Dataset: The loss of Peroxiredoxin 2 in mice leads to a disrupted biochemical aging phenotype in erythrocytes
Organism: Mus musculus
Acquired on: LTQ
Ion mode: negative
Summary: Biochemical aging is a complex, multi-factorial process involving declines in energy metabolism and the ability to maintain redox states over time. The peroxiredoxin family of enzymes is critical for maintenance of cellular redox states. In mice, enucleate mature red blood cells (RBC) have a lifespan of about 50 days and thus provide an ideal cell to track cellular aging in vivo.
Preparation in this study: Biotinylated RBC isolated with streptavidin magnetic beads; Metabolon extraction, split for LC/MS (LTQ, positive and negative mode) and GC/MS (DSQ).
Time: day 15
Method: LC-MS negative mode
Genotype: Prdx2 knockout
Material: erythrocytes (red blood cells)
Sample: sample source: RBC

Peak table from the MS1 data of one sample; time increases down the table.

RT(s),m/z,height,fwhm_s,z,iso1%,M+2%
114,208.1,2.2e3,3,-,-,-
114,160.2,1.6e3,23,-,-,-
114,383.2,1.6e3,2,1,40,-
114,715.6,1.6e3,1,1,19,21
114,366.4,1.3e3,4,-,-,-
114,359.1,1.3e3,3,1,18,-
114,562.2,1.2e3,3,-,-,-
114,450.9,1.2e3,4,-,-,-
114,578.1,1.0e3,2,-,-,-
114,268.1,1.9e3,3,-,-,-
114,275.0,1.1e3,10,-,-,-
114,210.0,2.3e3,4,-,-,-
115,518.9,1.2e3,2,-,-,-
116,435.0,9.9e3,2,1,27,9
116,443.1,1.9e3,4,1,44,-
116,356.1,1.1e3,3,-,-,-
116,392.3,9.8e2,4,-,-,-
116,295.2,3.7e3,2,1,16,-
116,377.2,2.3e3,2,-,-,-
116,262.3,9.2e2,3,-,-,-
117,223.1,6.6e3,2,1,18,-
117,220.2,1.3e3,19,-,-,-
117,299.1,9.9e2,5,-,-,-
117,221.2,1.9e3,3,-,-,-
117,246.4,1.6e3,4,-,-,-
117,442.5,9.6e2,3,-,-,-
117,329.4,9.3e2,6,-,-,-
118,267.1,1.4e3,7,-,-,-
118,266.1,1.3e3,3,-,-,-
118,372.7,1.3e3,5,-,-,-
119,178.2,3.0e3,2,-,-,-
119,237.0,9.6e2,9,-,-,-
120,328.5,1.1e3,12,-,-,-
120,286.5,9.1e2,3,-,-,-
120,363.0,1.3e3,4,-,-,-
120,257.2,9.2e2,6,-,-,-
120,196.0,1.4e3,4,-,-,-
121,297.3,1.5e3,12,-,-,-
121,132.2,3.5e3,6,-,-,-
121,226.2,1.0e3,6,-,-,-
122,250.9,1.6e3,5,-,-,-
122,330.4,1.5e3,11,-,-,-
122,312.7,1.3e3,9,-,-,-
122,244.9,2.5e3,13,-,-,-
123,443.1,5.0e3,2,-,-,-
123,301.0,1.3e3,2,-,-,-
124,247.0,1.2e3,22,-,-,-
124,228.9,4.7e3,14,-,-,-
124,427.0,1.3e3,2,-,-,-
124,272.4,1.0e3,9,-,-,-
125,444.2,1.1e3,2,-,-,-
125,261.2,9.4e2,5,-,-,-
125,138.1,5.5e3,3,-,-,-
125,257.6,1.2e3,2,-,-,-
125,286.4,9.2e2,3,-,-,-
126,418.4,9.6e2,2,-,-,-
126,300.2,1.2e3,2,-,-,-
126,350.3,9.8e2,3,-,-,-
127,176.0,9.3e2,4,-,-,-
128,222.0,2.6e3,4,-,-,-
128,670.2,1.3e3,5,1,67,-
128,279.2,1.0e3,12,-,-,-
129,269.4,8.1e3,3,1,31,-
129,439.3,7.5e3,3,1,36,8
129,479.1,1.4e3,3,-,-,-
129,242.2,1.3e3,9,-,-,-
129,240.3,1.2e3,3,-,-,-
129,320.6,1.1e3,3,-,-,-
129,264.1,1.1e3,6,-,-,-
129,253.3,1.2e4,4,-,-,-
129,415.4,7.3e3,2,-,-,-
129,939.5,5.8e3,2,1,19,-
129,291.9,5.3e3,4,1,32,-
129,835.0,3.1e3,2,-,-,-
129,478.2,2.5e3,3,-,-,-
129,261.2,2.3e3,3,-,-,-
129,225.3,2.3e3,2,-,-,-
129,156.4,2.2e3,3,-,-,-
129,646.9,1.9e3,4,-,-,-
129,477.3,1.7e3,3,-,-,-
129,224.4,1.7e3,2,-,-,-
129,244.1,1.5e3,3,-,-,-
129,454.0,1.4e3,3,-,-,-
129,365.3,9.6e2,1,-,-,-
129,649.4,9.5e2,3,-,-,-
130,623.8,1.5e3,3,-,-,-
130,267.1,1.4e3,7,-,-,-
130,216.2,1.1e3,6,-,-,-
130,265.2,1.0e3,20,-,-,-
130,274.4,1.0e3,5,-,-,-
130,299.2,9.4e2,4,-,-,-
130,339.2,4.9e3,2,-,-,-
130,647.9,2.3e3,4,-,-,-
130,144.3,2.1e3,5,-,-,-
130,427.1,1.6e3,3,-,-,-
130,438.3,1.4e3,3,-,-,-
131,647.6,2.8e3,5,-,-,-
131,291.1,1.3e3,5,-,-,-
131,313.9,9.9e2,6,-,-,-
132,328.1,1.0e3,4,-,-,-
